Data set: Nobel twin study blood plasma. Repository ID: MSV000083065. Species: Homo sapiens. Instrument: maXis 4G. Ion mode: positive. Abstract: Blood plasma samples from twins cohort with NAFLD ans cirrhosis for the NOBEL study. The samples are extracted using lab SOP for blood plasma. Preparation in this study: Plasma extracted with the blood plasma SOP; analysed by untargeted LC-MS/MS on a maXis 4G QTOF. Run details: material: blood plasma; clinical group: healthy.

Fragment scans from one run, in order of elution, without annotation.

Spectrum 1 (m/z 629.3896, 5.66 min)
masses = [129.101, 135.123, 141.015, 145.098, 147.114, 173.136, 199.150, 213.087, 227.181, 228.183, 381.317, 382.323, 399.329, 417.340, 418.333, 432.314, 557.377, 575.367]
heights = [146, 107, 133, 107, 157, 133, 122, 133, 126, 118, 999, 161, 851, 279, 266, 115, 142, 198]

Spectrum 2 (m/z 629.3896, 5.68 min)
masses = [111.118, 175.153, 182.988, 185.129, 231.171, 253.195, 256.094, 299.145, 345.146, 363.303, 381.268, 381.314, 382.322, 399.326, 400.331, 417.333, 557.360, 593.358]
heights = [166, 205, 164, 166, 166, 193, 178, 245, 406, 298, 190, 999, 365, 865, 263, 301, 330, 254]

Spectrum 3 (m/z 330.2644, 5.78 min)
masses = [84.961, 85.028, 85.102, 86.030, 109.102, 141.162, 144.100, 151.150, 225.168, 267.045, 271.157, 271.191, 272.195, 274.107, 296.129, 304.884, 313.069, 330.265]
heights = [12, 318, 14, 23, 17, 16, 12, 23, 13, 14, 17, 131, 19, 12, 14, 13, 13, 999]

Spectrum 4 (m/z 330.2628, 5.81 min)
masses = [85.029, 85.101, 93.035, 129.069, 144.098, 180.093, 183.982, 198.067, 199.110, 223.165, 257.025, 271.194, 274.136, 275.088, 305.126, 312.092, 328.103, 330.266]
heights = [370, 42, 46, 85, 107, 46, 54, 45, 42, 46, 57, 160, 53, 46, 84, 42, 45, 999]

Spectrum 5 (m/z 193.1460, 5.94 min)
masses = [82.066, 83.072, 84.080, 96.083, 101.082, 110.977, 130.011, 135.045, 138.064, 139.015, 146.843, 146.995, 149.022, 150.013, 150.052, 165.068, 171.105, 187.013]
heights = [164, 999, 263, 173, 182, 141, 168, 272, 241, 304, 182, 209, 191, 168, 195, 236, 168, 177]

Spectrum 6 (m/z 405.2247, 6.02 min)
masses = [104.111, 130.077, 131.048, 137.054, 147.080, 151.110, 191.147, 197.085, 218.120, 227.161, 292.975, 318.220, 340.141, 344.122, 360.122, 373.096, 374.712, 405.228]
heights = [38, 48, 42, 71, 60, 50, 39, 40, 46, 57, 50, 40, 41, 41, 41, 45, 46, 999]

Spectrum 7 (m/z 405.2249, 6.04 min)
masses = [95.048, 95.083, 119.087, 141.126, 177.055, 179.112, 207.111, 221.113, 229.034, 268.143, 304.108, 320.233, 322.149, 342.111, 365.191, 385.247, 403.211, 405.228]
heights = [39, 47, 35, 48, 47, 40, 48, 47, 42, 44, 53, 42, 42, 44, 39, 40, 133, 999]

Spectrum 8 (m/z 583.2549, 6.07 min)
masses = [104.111, 184.074, 197.133, 209.109, 251.117, 269.128, 281.126, 297.125, 298.127, 299.142, 300.127, 302.125, 325.157, 331.171, 465.216, 566.326, 580.283, 583.256]
heights = [54, 291, 60, 73, 83, 92, 54, 676, 232, 120, 58, 85, 53, 63, 52, 74, 59, 999]

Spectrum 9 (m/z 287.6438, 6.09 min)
masses = [81.067, 86.095, 104.108, 112.990, 118.920, 121.102, 124.998, 131.003, 136.932, 154.943, 162.947, 180.958, 184.075, 198.965, 224.101, 240.037, 240.100, 279.145]
heights = [124, 129, 494, 172, 203, 164, 248, 210, 124, 151, 329, 253, 999, 199, 124, 120, 577, 196]

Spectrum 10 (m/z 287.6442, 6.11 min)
masses = [86.097, 104.107, 107.052, 112.990, 118.918, 125.000, 131.007, 136.932, 161.136, 162.948, 167.044, 180.957, 184.072, 198.967, 216.979, 240.100, 249.095, 279.976]
heights = [143, 449, 119, 105, 101, 203, 105, 131, 95, 375, 191, 133, 999, 99, 137, 270, 93, 123]

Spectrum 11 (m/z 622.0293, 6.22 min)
masses = [104.105, 139.076, 227.919, 228.905, 243.941, 246.917, 269.933, 274.923, 277.109, 287.943, 331.954, 367.239, 393.968, 428.315, 477.973, 540.009, 541.025, 622.030]
heights = [49, 39, 42, 61, 43, 86, 45, 42, 41, 41, 86, 55, 59, 49, 66, 102, 42, 999]

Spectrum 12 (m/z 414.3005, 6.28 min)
masses = [76.039, 105.070, 107.087, 133.101, 147.118, 157.104, 159.115, 163.107, 177.164, 209.088, 213.163, 227.179, 253.189, 278.175, 322.267, 339.164, 339.268, 414.301]
heights = [75, 88, 84, 113, 120, 124, 96, 73, 84, 69, 65, 129, 92, 88, 175, 76, 108, 999]

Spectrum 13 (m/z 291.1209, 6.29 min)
masses = [153.066, 154.016, 157.125, 182.049, 213.076, 217.119, 221.025, 232.041, 240.099, 245.082, 246.100, 260.136, 286.144, 291.119]
heights = [106, 161, 146, 156, 177, 131, 141, 187, 91, 172, 192, 71, 126, 999]

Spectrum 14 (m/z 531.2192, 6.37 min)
masses = [79.056, 104.108, 124.999, 184.074, 185.081, 202.066, 207.176, 232.113, 234.237, 246.243, 281.137, 288.201, 308.125, 309.184, 355.186, 417.187, 485.218, 531.221]
heights = [39, 186, 61, 664, 76, 48, 53, 49, 58, 42, 45, 47, 57, 56, 271, 42, 59, 999]

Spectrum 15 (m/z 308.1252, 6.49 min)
masses = [79.047, 135.925, 137.137, 159.033, 159.081, 171.119, 184.064, 189.072, 191.036, 197.084, 213.933, 264.153, 284.098, 289.168, 292.962, 298.136, 302.946, 308.128]
heights = [59, 71, 73, 51, 71, 77, 61, 71, 61, 63, 71, 73, 77, 71, 61, 79, 57, 999]

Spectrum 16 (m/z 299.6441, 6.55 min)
masses = [104.107, 118.918, 132.096, 154.951, 162.948, 166.064, 184.077, 185.078, 199.112, 215.176, 227.055, 227.069, 228.976, 240.094, 243.216, 245.084, 291.145, 292.142]
heights = [478, 214, 250, 187, 247, 134, 692, 147, 187, 154, 147, 200, 144, 157, 127, 160, 999, 157]

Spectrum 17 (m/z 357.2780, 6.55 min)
masses = [81.071, 107.084, 109.099, 121.106, 123.042, 129.103, 133.106, 134.076, 135.115, 147.116, 167.110, 175.147, 195.139, 265.160, 266.195, 275.196, 331.129, 357.276]
heights = [257, 151, 171, 176, 99, 109, 139, 106, 168, 96, 173, 131, 153, 121, 106, 205, 111, 999]

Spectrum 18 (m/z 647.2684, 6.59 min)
masses = [163.089, 187.087, 189.100, 190.085, 224.093, 225.102, 227.114, 239.117, 254.145, 271.100, 271.147, 284.123, 299.138, 300.142, 301.150, 441.169, 443.197, 647.275]
heights = [63, 69, 65, 135, 56, 72, 58, 116, 58, 91, 77, 59, 999, 135, 83, 67, 63, 514]

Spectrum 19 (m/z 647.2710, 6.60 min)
masses = [115.040, 188.069, 211.119, 225.106, 227.116, 255.116, 284.111, 299.138, 300.140, 315.112, 326.160, 418.162, 435.058, 439.116, 441.161, 524.032, 558.339, 647.268]
heights = [86, 100, 89, 115, 89, 71, 96, 999, 231, 71, 64, 64, 70, 71, 123, 70, 68, 432]

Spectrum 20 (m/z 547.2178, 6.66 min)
masses = [148.072, 162.092, 184.075, 189.158, 192.960, 230.113, 252.099, 257.096, 341.116, 397.170, 404.200, 467.187, 498.486, 519.519, 529.205, 530.199, 531.193, 544.332]
heights = [156, 185, 402, 136, 175, 136, 201, 428, 149, 159, 191, 136, 140, 152, 999, 642, 487, 136]

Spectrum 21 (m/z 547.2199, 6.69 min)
masses = [79.058, 184.074, 190.091, 254.080, 271.111, 299.092, 341.121, 394.061, 412.041, 412.235, 458.196, 512.173, 529.211, 530.197, 531.189, 532.203, 544.333, 547.218]
heights = [163, 814, 137, 131, 148, 140, 283, 134, 160, 131, 157, 168, 999, 779, 505, 188, 251, 234]

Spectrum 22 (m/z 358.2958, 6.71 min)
masses = [84.913, 85.028, 86.030, 94.030, 111.115, 121.099, 169.103, 171.121, 185.132, 191.113, 197.188, 198.993, 221.042, 259.169, 299.227, 303.965, 345.864, 358.297]
heights = [31, 339, 59, 30, 27, 52, 35, 29, 32, 37, 45, 37, 28, 29, 151, 44, 37, 999]

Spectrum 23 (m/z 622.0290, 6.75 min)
masses = [123.115, 147.115, 227.926, 228.908, 248.911, 255.210, 267.938, 269.943, 273.219, 285.252, 287.944, 331.951, 351.949, 437.194, 449.250, 540.007, 558.001, 622.030]
heights = [60, 54, 75, 70, 74, 97, 57, 75, 75, 50, 59, 89, 50, 71, 61, 117, 48, 999]

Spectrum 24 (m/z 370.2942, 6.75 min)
masses = [85.029, 86.031, 92.062, 119.089, 121.100, 123.119, 141.091, 165.092, 167.061, 169.099, 187.106, 205.163, 209.189, 300.075, 312.223, 352.700, 357.160, 370.297]
heights = [389, 31, 22, 24, 75, 31, 24, 24, 34, 35, 26, 26, 24, 24, 23, 24, 23, 999]

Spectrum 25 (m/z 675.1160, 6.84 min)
masses = [155.025, 157.022, 182.098, 183.021, 194.096, 212.050, 214.047, 214.074, 242.092, 414.094, 416.103, 425.101, 611.139, 625.147, 626.136, 627.144, 628.151, 629.139]
heights = [964, 362, 292, 561, 331, 345, 500, 557, 411, 323, 296, 570, 455, 380, 667, 999, 610, 583]

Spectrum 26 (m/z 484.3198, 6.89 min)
masses = [123.120, 127.032, 136.939, 153.995, 185.097, 186.103, 230.091, 235.136, 242.908, 290.121, 290.246, 335.247, 363.249, 365.251, 381.235, 440.329, 441.342, 484.325]
heights = [57, 97, 63, 65, 110, 131, 50, 71, 74, 56, 60, 169, 197, 74, 131, 999, 112, 271]

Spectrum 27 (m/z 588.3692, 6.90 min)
masses = [86.096, 98.985, 104.105, 119.088, 124.998, 139.009, 184.075, 264.263, 271.149, 299.135, 361.164, 389.193, 498.873, 552.335, 568.339, 570.353, 571.355, 586.376]
heights = [87, 66, 300, 69, 102, 72, 999, 88, 100, 144, 82, 65, 66, 83, 285, 361, 188, 87]

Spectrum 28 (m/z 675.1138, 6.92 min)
masses = [152.027, 155.027, 157.023, 180.080, 182.098, 184.052, 185.057, 215.076, 232.082, 398.097, 416.096, 609.134, 610.146, 625.139, 627.137, 628.133, 629.152, 675.110]
heights = [252, 999, 267, 136, 221, 307, 153, 238, 146, 197, 286, 206, 138, 189, 369, 161, 475, 284]

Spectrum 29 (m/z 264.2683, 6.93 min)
masses = [79.058, 81.073, 85.064, 139.098, 187.030, 203.941, 222.029, 223.139, 224.840, 231.202, 237.021, 264.270]
heights = [102, 80, 85, 95, 99, 82, 56, 78, 80, 56, 107, 999]

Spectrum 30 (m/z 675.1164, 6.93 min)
masses = [152.023, 154.021, 155.027, 156.026, 183.020, 184.062, 187.061, 212.049, 309.116, 316.971, 366.124, 425.114, 539.113, 626.130, 627.148, 628.139, 630.151, 675.115]
heights = [289, 244, 999, 260, 314, 281, 260, 202, 260, 244, 227, 351, 244, 289, 813, 392, 326, 409]
